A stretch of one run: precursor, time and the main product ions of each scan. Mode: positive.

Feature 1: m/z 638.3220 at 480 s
- abundant (40-100%): 207.070 297.189 539.225 569.772
- less abundant (10-40%): 125.022 188.089 215.097 263.129 274.197 281.100 282.181 324.146 365.204 373.998 379.140 406.820 407.233 413.124 447.156 459.318 463.332 469.166 509.102 510.192 523.259 559.368 580.231 587.779 599.770 601.203 601.295 623.258 630.854

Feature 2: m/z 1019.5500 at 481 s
- abundant (40-100%): 1019.543
- low abundance (0-10%): 131.075 156.079 179.129 297.179 329.191 341.103 383.106 431.211 437.202 617.093 617.140 632.230 635.233 668.305 688.037 722.952 727.273 763.313 772.271 783.217 809.421 820.168 826.070 831.425 852.966 855.253 869.953 877.139 905.270 933.208 949.669 984.580 1011.439 1012.558 1014.561

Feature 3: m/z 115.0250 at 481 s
- abundant (40-100%): 89.040
- less abundant (10-40%): 49.983 63.024 89.034
- low abundance (0-10%): 61.004 62.006 62.013 65.036 74.019 88.030 90.036

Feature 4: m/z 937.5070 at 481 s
- abundant (40-100%): 937.507
- low abundance (0-10%): 112.093 133.055 193.130 219.178 354.172 382.270 405.238 411.205 412.220 456.221 456.308 458.258 543.214 601.378 620.714 624.132 658.087 662.211 675.423 678.472 686.340 705.736 741.818 782.690 785.369 798.672 801.343 806.885 822.383 841.811 877.190 885.112 890.200 916.872 918.307

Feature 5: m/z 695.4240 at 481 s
- abundant (40-100%): 695.431
- less abundant (10-40%): 121.107 147.102 163.064 217.185 253.083 257.153 304.272 319.964 321.189 338.109 338.165 339.143 349.667 379.260 387.088 392.181 422.686 449.015 459.261 491.314 532.346 544.113 550.797 552.864 557.796 587.716 629.207 634.874 638.322 641.167 653.301 654.278 655.055 662.262 689.745

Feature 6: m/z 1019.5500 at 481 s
- abundant (40-100%): 1019.542
- low abundance (0-10%): 99.052 181.085 383.184 441.247 507.217 510.253 565.408 576.224 588.314 594.217 624.115 676.360 703.349 708.299 741.319 780.486 783.755 807.353 826.455 833.220 863.258 901.098 910.483 916.128 934.159 935.296 958.965 962.295 981.769 989.134 1000.026 1001.590 1011.723 1011.939 1012.063

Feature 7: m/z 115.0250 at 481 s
- abundant (40-100%): 65.041 89.037 89.041 89.047
- less abundant (10-40%): 63.018 64.029 75.008 75.012 84.010 87.026 88.031 90.044 91.016

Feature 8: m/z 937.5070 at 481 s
- abundant (40-100%): 937.507
- less abundant (10-40%): 833.394
- low abundance (0-10%): 161.058 280.099 354.155 355.199 411.205 413.265 459.228 482.237 531.343 554.303 562.358 603.471 619.209 627.245 647.710 660.297 708.255 713.308 715.369 753.706 764.864 779.988 781.783 788.402 821.494 827.451 836.305 840.082 879.713 892.290 914.858 921.495 922.206 929.315

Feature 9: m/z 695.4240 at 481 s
- abundant (40-100%): 123.080 173.122 219.176 265.184 324.149 333.180 367.208 402.184 422.230 442.164 464.287 483.277 491.698 542.350 571.403 577.237 583.322 600.329 603.340 622.246 624.431
- less abundant (10-40%): 79.056 89.061 234.152 273.152 278.059 303.172 379.135 381.988 518.926 547.872 549.252 676.704 677.332 683.358

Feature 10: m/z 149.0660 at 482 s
- abundant (40-100%): 77.036 91.052 91.058 105.075 115.058
- less abundant (10-40%): 77.046 79.057 92.057 103.053 105.069 106.082 115.052 117.069 119.090
- low abundance (0-10%): 79.049 92.064 93.071 94.083 106.070 106.104 108.062 116.055 116.067 117.887 120.091 121.068 127.061 128.056 128.066 132.058 133.064 133.076 133.108

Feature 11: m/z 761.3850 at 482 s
- abundant (40-100%): 761.395
- low abundance (0-10%): 167.082 215.141 331.130 341.122 361.149 374.210 388.196 394.150 421.341 430.185 433.151 459.167 500.248 522.240 536.285 541.331 552.292 564.274 592.948 593.226 598.272 600.876 674.852 683.046 703.167 713.651 743.306 744.319 744.351 744.455 745.336 752.359 753.904

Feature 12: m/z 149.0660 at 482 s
- abundant (40-100%): 91.055 105.070 115.054
- less abundant (10-40%): 77.041 79.052 79.058 93.071 107.090 116.060 119.091 121.101 133.063
- low abundance (0-10%): 65.049 67.057 78.043 79.046 95.043 98.013 102.040 103.049 103.057 104.061 108.086 116.066 120.058 120.087 120.098 122.102 128.050 128.059 133.072 134.071 134.078 134.111 135.077 135.113

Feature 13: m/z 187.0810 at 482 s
- abundant (40-100%): 128.072 129.070 157.068
- less abundant (10-40%): 79.054 91.052 92.058 93.075 115.052 116.068 128.060 130.079 131.087 141.072 144.093 145.061 145.095 153.070 154.085 157.108 159.120 172.082 172.098 172.121 173.112
- low abundance (0-10%): 77.045 105.074 116.050 117.065 119.084 133.066 145.089 145.101 154.075 156.089 157.080 170.056

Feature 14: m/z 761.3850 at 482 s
- abundant (40-100%): 761.394
- low abundance (0-10%): 101.061 123.082 132.991 205.104 262.142 263.105 313.060 340.721 374.219 408.198 411.205 413.146 417.273 419.241 421.217 425.135 474.165 503.768 532.300 540.801 544.463 562.283 567.303 573.200 585.188 605.321 612.360 654.309 693.336 703.327 728.099 731.362 751.800 752.382 756.389

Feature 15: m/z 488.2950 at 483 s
- abundant (40-100%): 100.111 100.117 243.033
- less abundant (10-40%): 83.088 89.065 100.080 111.048 127.079 227.096 235.132 237.172 241.163 245.103 261.108 262.206 285.784 291.097 301.175 309.171 315.134 330.924 332.249 337.140 343.080 365.123 365.145 367.240 394.208 395.281 427.289 428.364 443.279 447.207 471.262 471.307 488.293

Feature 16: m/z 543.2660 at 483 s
- abundant (40-100%): 214.151 222.107 291.090 299.085 322.203 337.179 395.766 411.208 443.812 458.222 460.252 462.179 482.220 506.326 507.303 514.250 526.218 526.238 526.309 534.271 535.286
- less abundant (10-40%): 165.061 197.016 206.126 219.141 311.180 341.244 416.280 430.726 443.255 449.106 482.756 486.251 500.777 525.290 525.792

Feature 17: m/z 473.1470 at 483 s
- abundant (40-100%): 161.099 177.138 194.097 354.188 413.144
- less abundant (10-40%): 157.110 165.020 205.128 207.072 213.160 221.111 222.112 227.072 247.133 257.187 260.150 267.170 271.095 272.062 283.174 297.162 301.078 309.220 341.241 347.308 353.151 368.142 369.162 375.178 391.248 408.230 427.224 430.308 433.243 455.264 464.783

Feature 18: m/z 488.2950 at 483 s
- abundant (40-100%): 100.111
- less abundant (10-40%): 83.087 83.093 123.116 177.122 186.114 187.149 241.041 243.033 247.062 305.179 368.150 369.115 371.189 428.203 429.217 429.237 435.216 466.252 471.190
- low abundance (0-10%): 112.111 191.159 193.091 208.110 208.140 219.176 233.153 260.120 300.202 317.124 321.081 332.152 361.062 418.706 430.294 457.274

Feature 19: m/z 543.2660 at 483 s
- abundant (40-100%): 543.273
- less abundant (10-40%): 147.087 222.152 277.120 359.194
- low abundance (0-10%): 156.144 173.144 193.164 207.074 239.120 241.164 243.146 252.130 259.066 270.942 275.119 313.142 314.164 331.039 346.159 346.238 411.207 424.210 435.219 450.192 468.205 468.292 498.243 502.266 503.307 505.316 512.267 512.839 515.255 515.275 525.230

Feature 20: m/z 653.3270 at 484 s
- abundant (40-100%): 644.353
- less abundant (10-40%): 87.051 147.087 151.071 220.134 221.067 222.116 262.264 287.168 327.228 394.149 395.247 413.130 443.250 462.146 463.221 465.248 479.141 483.371 535.282 544.250 553.340 565.286 566.180 579.265 591.380 594.277 601.276 611.342 627.347 644.338 646.223

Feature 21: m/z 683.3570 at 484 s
- abundant (40-100%): 683.358
- less abundant (10-40%): 293.217 319.128 413.188 439.728 553.262 604.348 625.357 648.411 678.680
- low abundance (0-10%): 218.169 235.123 263.250 297.115 297.160 312.168 313.134 361.202 362.143 362.155 439.270 445.166 445.215 455.723 472.291 495.282 509.299 529.665 537.332 585.333 631.317 643.163 666.281 670.779

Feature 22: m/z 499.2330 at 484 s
- abundant (40-100%): 459.240 459.285 470.233 490.750 499.233
- less abundant (10-40%): 89.058 107.089 121.067 121.099 138.064 161.084 171.108 181.094 185.114 191.108 255.099 261.228 275.134 278.145 282.160 288.171 301.113 319.184 321.249 335.225 344.138 347.033 365.080 391.220 412.026 419.262 423.264 432.221 439.259 459.172 470.220

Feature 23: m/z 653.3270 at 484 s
- abundant (40-100%): 653.335
- less abundant (10-40%): 414.731 566.276
- low abundance (0-10%): 135.084 192.073 207.063 207.077 208.099 226.088 241.097 257.116 318.145 329.158 346.136 348.173 373.180 385.239 412.183 459.166 460.203 574.646 580.336 580.372 588.974 595.147 613.225 613.254 625.357 633.926 636.427 644.339

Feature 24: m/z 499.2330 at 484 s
- abundant (40-100%): 211.109 234.127 363.217 471.757 490.248 499.239
- less abundant (10-40%): 167.101 192.785 203.111 207.145 219.116 220.083 246.111 251.166 257.081 271.096 275.169 293.157 293.231 298.202 300.167 315.230 324.219 326.166 347.110 354.215 366.669 413.224 425.309 429.319 436.217 437.231 443.210 458.226 459.244 477.226

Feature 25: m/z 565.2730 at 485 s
- abundant (40-100%): 174.111 190.095 219.148 255.084 309.177 320.188 377.113 377.328 389.152 441.248 449.265 466.073 484.142 485.677 522.233 536.260 537.245 537.983
- less abundant (10-40%): 109.073 109.096 169.089 227.098 249.081 310.145 363.234 472.264 478.283 519.345 521.324 529.041 534.902 536.220

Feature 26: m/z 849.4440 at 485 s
- abundant (40-100%): 849.450
- less abundant (10-40%): 411.209
- low abundance (0-10%): 112.113 170.092 207.075 356.075 388.278 429.202 439.034 493.174 556.266 564.144 652.350 655.694 668.826 669.615 672.096 691.943 696.087 699.288 702.317 712.814 719.463 730.733 753.846 769.491 770.412 770.863 787.381 795.419 796.379 798.128 806.454 810.093 826.900 835.097

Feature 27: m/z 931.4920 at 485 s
- abundant (40-100%): 931.481
- low abundance (0-10%): 411.213 412.200 413.224 497.309 497.877 529.279 535.339 540.843 545.136 566.964 585.423 646.263 647.275 668.423 693.565 704.697 717.391 725.054 734.193 738.431 751.932 761.321 774.253 812.985 826.786 851.479 865.321 868.035 891.974 892.313 902.993 911.755 913.335 914.387 922.443

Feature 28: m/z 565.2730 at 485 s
- abundant (40-100%): 61.043 127.081 170.085 175.120 197.121 199.105 213.188 217.136 236.017 255.145 260.067 276.246 285.209 346.201 361.150 373.145 381.168 381.338 385.252 387.168 389.176 394.152 418.177 440.207 445.170 459.238 505.314 521.248 526.601 533.779 537.270 547.122 547.314 554.964 555.928

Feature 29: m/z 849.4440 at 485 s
- abundant (40-100%): 849.452
- low abundance (0-10%): 181.099 239.140 265.162 327.205 426.221 444.216 456.160 457.167 462.130 536.219 577.984 580.272 590.350 599.272 602.327 605.568 612.796 613.289 636.329 647.449 685.303 693.295 719.325 731.921 739.881 768.275 771.132 771.312 789.436 793.815 827.080 832.593 833.046 834.924 837.441

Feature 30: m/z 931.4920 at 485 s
- abundant (40-100%): 931.488
- less abundant (10-40%): 914.434
- low abundance (0-10%): 113.061 173.120 218.151 252.096 283.201 411.197 412.195 427.251 535.320 547.164 555.363 570.817 575.123 580.369 591.074 663.941 688.722 725.273 769.903 779.736 787.508 817.146 830.460 833.375 850.481 871.851 891.504 892.297 895.490 896.529 908.350 913.343 915.513 920.350

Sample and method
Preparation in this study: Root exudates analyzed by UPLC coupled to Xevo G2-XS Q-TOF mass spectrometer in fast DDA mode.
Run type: pooled QC
Data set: CoverCrop RootExudates LCMS/MS DDA
Tags: cover crops
MassIVE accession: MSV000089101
